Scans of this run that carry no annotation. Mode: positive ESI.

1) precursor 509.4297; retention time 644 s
356.288[100]
478.398[27]
154.065[25]
491.424[10]
477.327[8]
459.441[5]

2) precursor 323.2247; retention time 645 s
323.228[100]
305.217[33]
211.207[17]
306.303[10]
265.004[7]
239.183[7]
281.092[7]
263.201[6]
291.259[5]
289.219[3]
168.106[3]
163.201[2]
262.087[2]
287.092[2]
193.085[1]
197.129[1]
207.167[1]

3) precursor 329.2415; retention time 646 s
311.296[100]
252.977[46]
312.352[46]
216.748[21]
310.663[19]
185.185[17]
213.040[15]
270.708[15]
128.993[12]
187.060[11]
255.151[10]
130.099[10]
269.231[9]
285.274[9]
245.166[9]
251.134[8]
149.087[8]
155.148[8]
152.951[7]
132.908[7]
286.754[6]
293.188[6]

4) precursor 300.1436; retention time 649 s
283.088[100]
172.092[8]
241.196[6]
223.113[6]
169.116[4]
272.252[4]

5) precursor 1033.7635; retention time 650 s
997.654[100]
975.102[24]
948.403[16]
998.583[14]
973.440[13]
1011.703[12]
721.360[11]
685.327[9]
975.883[8]
613.697[8]
681.498[6]
934.074[5]
875.478[5]
863.096[5]
727.365[4]

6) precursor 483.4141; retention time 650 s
483.419[100]
140.142[37]
354.682[24]
323.226[23]
472.446[20]
345.255[20]
438.968[20]
134.085[19]
94.056[19]
425.235[18]
403.727[18]
322.964[18]
138.166[17]
93.861[16]
146.890[16]

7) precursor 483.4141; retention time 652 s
474.948[100]
466.462[88]
465.321[59]
423.212[45]
425.300[30]
464.369[18]
381.123[16]
342.376[12]
284.238[8]
467.370[8]
125.150[8]
295.177[8]
447.298[7]
424.145[6]
367.158[6]
397.405[6]
323.273[6]
438.727[6]
198.155[6]
451.517[6]
302.284[6]
398.793[6]

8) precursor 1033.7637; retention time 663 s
997.551[100]
998.644[33]
1015.960[31]
949.169[18]
975.359[16]
976.142[16]
948.278[16]
989.357[15]
457.377[14]
917.448[13]
721.589[11]
777.512[10]
621.422[10]
918.143[7]
619.274[7]
990.156[7]
1002.452[7]
627.377[7]
832.762[6]
594.311[6]
951.442[6]
599.102[5]

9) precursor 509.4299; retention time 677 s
356.212[100]
154.059[35]
478.350[30]
491.251[6]
123.125[4]
479.375[4]

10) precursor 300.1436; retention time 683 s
283.116[100]
240.885[38]
240.135[37]
109.019[36]
264.108[32]
282.274[23]
258.276[20]
199.199[19]
200.188[14]
124.064[13]
159.917[12]
102.995[10]
136.102[8]
133.912[8]
255.915[7]

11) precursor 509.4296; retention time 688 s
356.229[100]
478.334[34]
154.033[28]
491.162[5]

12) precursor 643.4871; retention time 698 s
583.415[100]
626.323[84]
625.427[76]
339.161[63]
585.423[56]
561.226[49]
553.215[42]
611.399[34]
569.175[33]
341.112[33]
283.263[30]
557.478[23]
497.487[21]
334.078[19]
565.106[17]
548.114[16]
500.424[16]
599.228[16]
188.985[15]
613.259[15]
309.137[15]
260.013[14]

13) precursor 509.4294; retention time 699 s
356.250[100]
154.083[32]
478.436[31]
491.426[8]
357.327[4]

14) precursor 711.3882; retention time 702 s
626.420[100]
653.470[22]
625.421[16]
653.325[15]
457.230[11]
458.237[9]
597.272[8]
591.454[5]
563.268[5]
246.991[5]
668.948[5]
311.007[5]
453.427[4]
626.969[4]

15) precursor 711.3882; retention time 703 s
653.315[100]
626.463[62]
625.274[16]
457.278[13]
652.672[9]
693.422[9]
454.352[8]
458.229[8]
595.234[7]
651.325[7]
613.442[6]
694.385[5]
628.777[5]
653.989[4]

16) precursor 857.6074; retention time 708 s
799.266[100]
741.268[55]
801.496[52]
775.378[33]
797.340[25]
772.963[25]
739.382[23]
839.788[23]
796.518[19]
597.515[18]
835.539[17]
778.701[17]
575.159[15]
617.254[13]
745.459[12]
721.815[12]
771.896[11]
683.303[11]
761.260[11]
625.379[9]
776.292[9]
317.105[8]

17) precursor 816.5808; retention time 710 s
799.397[100]
541.311[60]
327.198[34]
557.241[32]
669.282[27]
687.280[15]
429.191[7]
651.241[6]
559.299[6]
797.917[4]

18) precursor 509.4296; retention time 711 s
453.059[100]
460.072[38]
356.239[30]
222.979[17]
279.028[11]
238.006[9]
478.341[8]
154.082[8]
237.024[7]
454.017[7]
397.003[5]

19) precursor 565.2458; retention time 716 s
509.168[100]
335.213[22]
271.216[14]
453.179[7]
279.076[7]
215.106[6]
241.272[5]

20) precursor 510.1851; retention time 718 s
237.079[100]
239.076[73]
238.080[34]
510.192[21]
223.052[12]
454.124[10]
453.120[9]
224.055[4]

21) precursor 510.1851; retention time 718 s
461.052[100]
237.039[16]
239.027[15]
356.226[11]
454.020[9]
238.006[7]
453.062[7]
460.111[7]

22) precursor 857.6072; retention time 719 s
799.127[100]
797.365[68]
772.141[36]
813.623[29]
756.333[25]
757.254[21]
503.184[20]
511.353[20]
772.982[19]
723.278[19]
619.280[18]
839.384[17]
753.260[17]
705.700[16]
761.562[16]
821.981[16]
739.479[16]
625.610[15]
774.795[14]
793.415[14]
721.362[13]
486.351[13]

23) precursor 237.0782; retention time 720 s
104.047[100]
219.201[87]
149.177[47]
218.217[35]
140.013[29]
138.110[26]
126.849[17]
177.111[16]
144.006[15]
163.019[14]
171.951[14]
195.993[14]
122.000[13]
179.052[11]
191.152[10]
187.101[8]
151.183[7]
171.173[6]
117.054[5]
150.111[5]
105.022[5]
180.931[4]

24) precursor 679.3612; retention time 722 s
621.498[100]
620.854[73]
619.470[61]
662.430[36]
660.984[21]
643.295[17]
573.482[13]
177.010[11]
644.693[11]
594.268[10]
326.103[10]
599.448[10]
633.339[9]
185.138[6]
338.365[5]
549.971[5]
563.480[5]
354.333[5]
593.567[4]
622.471[4]
561.320[4]

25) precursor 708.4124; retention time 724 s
621.280[100]
623.446[36]
708.422[36]
650.421[21]
690.295[21]
651.332[18]
648.601[12]
622.835[12]
691.476[11]
649.349[9]
626.430[9]
619.426[8]
587.290[7]
671.967[7]
692.122[6]
672.618[6]
349.274[4]
588.293[4]

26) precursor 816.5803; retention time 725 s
799.356[100]
541.243[55]
327.150[34]
557.254[30]
669.285[27]
687.249[14]
429.225[7]
651.277[6]
559.294[5]

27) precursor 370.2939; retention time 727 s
123.065[100]
154.059[30]
199.070[25]
98.050[9]
81.116[9]
217.216[9]
339.322[6]
311.297[6]

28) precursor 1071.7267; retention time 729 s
755.583[100]
987.154[98]
1013.266[89]
1011.725[67]
986.276[65]
1029.549[61]
571.312[59]
953.423[57]
989.337[45]
865.504[43]
385.988[39]
785.495[39]
1035.896[37]
947.619[37]
1026.985[36]
1062.422[34]
1013.944[33]
1050.716[33]
471.494[30]
1053.555[29]
583.483[29]
878.053[28]

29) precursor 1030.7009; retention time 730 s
755.423[100]
541.326[74]
771.371[59]
883.415[46]
1013.631[37]
327.210[34]
557.207[29]
429.219[21]
643.321[19]
865.462[18]
669.259[12]
773.495[8]
901.348[7]
1013.000[7]
753.339[4]

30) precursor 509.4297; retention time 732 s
356.284[100]
154.087[34]
478.429[29]
460.115[9]
453.145[5]

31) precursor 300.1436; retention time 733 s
283.356[100]
282.295[88]
264.198[41]
200.189[27]
244.290[27]
259.096[26]
114.094[16]
257.309[14]
139.045[13]
242.011[12]
151.146[12]
96.046[9]
214.959[9]
253.257[8]
218.142[7]
147.151[6]

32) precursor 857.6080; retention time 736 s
772.310[100]
739.377[84]
797.262[64]
798.327[53]
756.388[38]
740.684[37]
775.256[37]
643.270[37]
799.733[34]
376.266[31]
773.311[30]
800.466[28]
521.262[25]
741.341[24]
819.409[23]
597.463[22]
813.017[19]
776.013[19]
602.353[18]
752.362[17]
839.608[17]
821.343[15]

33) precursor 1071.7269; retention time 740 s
986.573[100]
1013.628[63]
956.473[50]
987.258[48]
928.307[45]
1011.761[43]
989.722[30]
695.395[28]
953.425[27]
707.251[26]
896.790[25]
971.414[24]
1053.642[23]
1041.611[21]
1033.473[21]
988.126[21]
1036.194[20]
973.467[20]
981.861[20]
955.369[20]
758.670[19]
1017.362[19]

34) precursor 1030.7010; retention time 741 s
755.382[100]
541.281[81]
771.307[63]
883.452[48]
1013.456[41]
327.185[40]
557.194[33]
429.138[23]
865.410[21]
643.332[19]
669.398[14]
901.370[11]
773.461[6]
753.444[5]

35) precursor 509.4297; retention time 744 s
356.208[100]
154.064[29]
478.380[22]
357.223[6]
491.323[5]

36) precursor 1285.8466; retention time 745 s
1227.762[100]
1200.431[98]
1225.487[89]
1264.103[67]
1243.085[60]
1201.076[52]
725.532[48]
969.294[44]
901.423[42]
866.914[39]
541.427[38]
1222.940[36]
1169.772[33]
947.905[32]
1064.499[30]
883.342[28]
1249.607[26]
985.673[23]
650.552[22]
681.472[22]
955.432[19]
1168.177[19]

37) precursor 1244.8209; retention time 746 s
969.480[100]
755.382[92]
541.239[50]
985.346[43]
771.252[42]
1097.471[41]
327.143[26]
643.270[25]
1079.428[23]
883.427[21]
429.138[21]
857.460[20]
557.145[16]
1227.700[15]
865.285[9]
1226.931[6]
669.334[6]
967.468[5]
753.306[5]
773.255[4]

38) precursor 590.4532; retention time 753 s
573.354[100]
572.437[56]
558.467[13]
532.473[12]
554.453[12]
504.902[5]
541.489[5]
531.264[4]
474.990[4]

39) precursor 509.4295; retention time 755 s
356.222[100]
478.311[30]
154.128[24]
479.381[4]

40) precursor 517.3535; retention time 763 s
499.439[100]
481.546[25]
331.140[23]
467.365[14]
391.070[12]
457.339[10]
485.426[9]
500.310[8]
433.150[7]
419.355[7]
471.441[7]
389.477[6]
401.143[5]
475.288[4]
245.141[4]

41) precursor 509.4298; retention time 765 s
356.255[100]
154.077[28]
478.347[27]

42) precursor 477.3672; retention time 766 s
460.293[100]
459.259[38]
417.100[22]
337.237[8]
357.224[8]
435.443[6]
397.316[6]
421.486[5]
350.958[5]
249.111[5]
134.972[5]
419.081[5]
330.032[4]

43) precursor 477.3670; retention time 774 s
459.441[100]
460.268[98]
393.077[57]
419.246[43]
417.348[38]
390.675[18]
437.014[16]
361.895[16]
123.035[14]
354.240[14]
416.208[13]
343.158[12]
461.037[12]
451.934[12]
421.209[12]
279.957[11]
402.013[11]
458.675[11]
335.386[11]
413.266[11]
447.057[11]
441.411[10]

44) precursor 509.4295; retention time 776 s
356.167[100]
154.040[31]
478.307[29]
491.341[6]
357.211[5]
492.425[5]

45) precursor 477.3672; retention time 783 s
459.421[100]
477.373[79]
460.335[53]
391.923[32]
417.485[29]
432.947[28]
418.449[21]
271.812[21]
461.259[21]
349.284[18]
445.460[15]
450.278[13]
442.421[10]
419.341[9]
392.755[9]
109.028[8]
311.262[8]
449.305[7]
354.762[7]
441.482[6]
395.142[6]
318.344[6]

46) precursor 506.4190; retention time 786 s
419.265[100]
488.538[22]
420.901[4]

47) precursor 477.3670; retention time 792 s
459.550[100]
460.292[56]
417.232[30]
433.119[20]
341.859[13]
393.013[13]
337.154[12]
318.928[11]
173.113[11]
418.273[9]
370.361[8]
245.250[7]
279.169[7]
313.191[7]
357.219[6]
468.692[6]
428.928[6]
377.263[6]
122.994[6]
461.020[5]
435.109[5]
153.871[5]

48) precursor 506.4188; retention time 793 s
419.254[100]
488.428[18]
489.466[5]
448.927[4]

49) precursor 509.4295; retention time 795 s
356.186[100]
154.037[34]
478.310[28]
357.199[7]
492.387[6]
491.329[5]
479.356[5]
123.061[5]

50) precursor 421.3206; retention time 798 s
127.013[100]
276.147[98]
277.121[89]
127.997[78]
295.198[45]
294.086[38]
275.187[36]
149.898[22]
148.925[22]
86.081[19]
129.105[15]
71.041[13]
292.979[12]
150.927[10]
403.228[9]
239.217[6]
363.179[5]

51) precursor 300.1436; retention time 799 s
282.196[100]
283.332[80]
199.785[30]
268.282[28]
259.209[15]
254.183[15]
123.022[13]
132.847[12]
217.783[11]
224.273[8]
195.089[8]
106.014[8]
169.018[7]
215.132[7]
258.137[6]
158.958[5]

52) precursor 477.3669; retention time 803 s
459.446[100]
460.390[44]
337.223[31]
468.765[28]
434.353[23]
395.298[16]
419.454[15]
297.340[15]
197.015[12]
316.869[11]
431.439[11]
391.758[11]
344.077[11]
447.193[10]
445.522[9]
154.155[8]
208.027[8]
437.195[8]
277.095[8]
420.367[8]
239.154[8]
417.254[6]

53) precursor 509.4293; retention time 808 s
356.230[100]
154.067[29]
478.335[22]
491.412[6]
357.239[4]

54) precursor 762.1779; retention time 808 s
534.969[100]
462.207[74]
149.045[56]
461.202[53]
184.073[38]
237.080[36]
221.084[32]
164.920[27]
147.066[24]
163.060[24]
460.953[21]
400.983[19]
341.018[15]
703.418[14]
621.412[12]
445.081[11]
406.987[11]
701.409[11]
548.150[10]
616.720[10]
306.783[10]
319.862[9]

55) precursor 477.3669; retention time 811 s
459.402[100]
460.256[98]
337.227[64]
417.053[51]
441.265[22]
458.394[20]
117.080[19]
359.318[16]
175.114[16]
448.293[15]
111.119[14]
445.322[13]
387.231[13]
179.191[12]
239.169[12]
450.261[12]
436.289[12]
135.066[11]
421.397[11]
418.706[9]
281.282[9]
356.362[9]

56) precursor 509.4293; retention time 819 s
356.244[100]
478.318[27]
154.081[25]

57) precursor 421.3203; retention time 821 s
276.144[100]
277.100[97]
127.036[72]
128.063[59]
275.118[45]
148.916[39]
85.065[31]
295.224[27]
149.975[26]
86.033[23]
150.992[16]
129.145[15]
294.170[15]
293.235[8]
386.475[6]
361.238[5]
403.392[5]

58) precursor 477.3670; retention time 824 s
337.215[100]
460.321[79]
459.446[65]
441.210[47]
185.232[37]
445.373[33]
359.129[32]
123.033[32]
338.203[31]
402.328[29]
419.204[25]
212.997[20]
379.128[19]
315.085[19]
442.216[17]
392.995[15]
215.163[15]
420.441[13]
462.087[12]
422.430[12]
409.182[11]
431.401[10]

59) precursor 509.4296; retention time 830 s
509.431[100]
356.267[80]
478.405[21]
154.102[20]
491.442[4]
357.146[4]

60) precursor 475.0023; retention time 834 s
457.218[100]
458.939[65]
443.387[50]
417.077[49]
459.912[34]
419.330[24]
321.240[22]
372.937[20]
439.267[19]
357.182[17]
418.260[15]
261.233[15]
403.447[14]
397.369[13]
425.310[12]
455.884[11]
173.120[11]
283.236[10]
366.028[10]
445.543[9]
415.473[8]
135.885[8]

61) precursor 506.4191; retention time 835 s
419.213[100]
488.447[21]
489.424[6]
446.232[5]

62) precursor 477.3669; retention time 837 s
460.314[100]
337.236[84]
441.390[47]
420.162[35]
378.265[28]
338.151[26]
395.094[26]
421.088[23]
360.969[23]
392.199[22]
459.491[20]
240.180[19]
322.855[18]
295.125[16]
427.447[14]
187.096[13]
152.084[13]
392.971[12]
445.419[12]
447.377[11]
362.933[11]
461.328[11]

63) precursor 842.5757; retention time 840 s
757.388[100]
782.548[44]
784.353[43]
762.507[29]
601.316[28]
658.375[27]
726.304[24]
502.351[22]
722.162[21]
804.285[19]
551.260[17]
785.139[16]
783.389[14]
755.126[11]
705.305[9]
698.478[7]

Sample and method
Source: Homo sapiens
Mass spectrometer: LTQ Velos ETD
Method: LC-MS/MS lipidomics positive mode
Clinical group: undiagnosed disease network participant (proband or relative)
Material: blood plasma
Study: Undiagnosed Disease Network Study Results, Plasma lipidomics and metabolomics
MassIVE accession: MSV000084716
